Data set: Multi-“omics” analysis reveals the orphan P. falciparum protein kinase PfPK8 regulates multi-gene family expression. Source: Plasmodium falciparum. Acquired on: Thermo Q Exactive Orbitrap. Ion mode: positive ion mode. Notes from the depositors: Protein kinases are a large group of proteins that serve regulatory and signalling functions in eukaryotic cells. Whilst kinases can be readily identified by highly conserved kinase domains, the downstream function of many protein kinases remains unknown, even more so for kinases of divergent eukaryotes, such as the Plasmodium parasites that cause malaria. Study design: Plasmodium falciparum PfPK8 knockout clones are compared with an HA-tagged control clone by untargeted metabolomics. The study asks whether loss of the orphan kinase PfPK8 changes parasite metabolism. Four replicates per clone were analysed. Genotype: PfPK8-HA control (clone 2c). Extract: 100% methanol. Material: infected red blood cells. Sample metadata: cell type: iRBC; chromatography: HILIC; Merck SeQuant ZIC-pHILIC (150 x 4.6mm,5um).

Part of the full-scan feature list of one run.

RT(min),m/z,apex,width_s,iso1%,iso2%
28.42,441.343,4.4e6,30,-,-
28.42,348.257,3.4e6,33,44,-
28.42,334.259,1.9e6,14,39,-
28.44,331.254,3.7e6,46,46,-
28.44,724.571,2.4e6,20,45,-
28.44,627.431,1.3e6,17,-,-
28.47,351.250,2.8e6,33,52,-
28.47,679.607,1.4e6,6,-,-
28.48,144.138,6.6e6,18,11,-
28.48,453.276,2.6e6,8,-,-
28.48,453.396,2.1e6,4,-,-
28.48,454.849,1.4e6,28,-,-
28.50,469.339,3.7e6,32,-,-
28.50,277.229,2.3e6,43,-,-
28.50,702.496,2.2e6,22,-,-
28.50,597.433,1.9e6,20,-,-
28.50,231.185,1.6e6,19,-,-
28.51,682.519,3.0e6,26,-,-
28.51,412.303,2.5e6,25,-,-
28.51,462.349,2.2e6,14,-,-
28.53,340.314,1.7e6,5,-,-
28.53,679.387,1.5e6,8,-,-
28.56,299.722,1.6e6,19,-,-
28.56,231.170,1.5e6,37,-,-
28.56,462.850,1.5e6,13,44,-
28.58,172.169,4.2e6,19,12,-
28.58,340.202,1.8e6,5,-,-
28.61,200.201,5.3e6,17,16,-
28.61,340.224,3.7e6,7,-,-
28.67,340.303,3.4e6,12,-,-
28.67,340.204,2.0e6,9,40,-
28.72,276.728,5.5e6,49,-,-
28.73,340.216,2.9e6,10,-,-
29.17,215.129,1.4e6,23,-,-
30.23,151.032,3.8e6,17,9,4
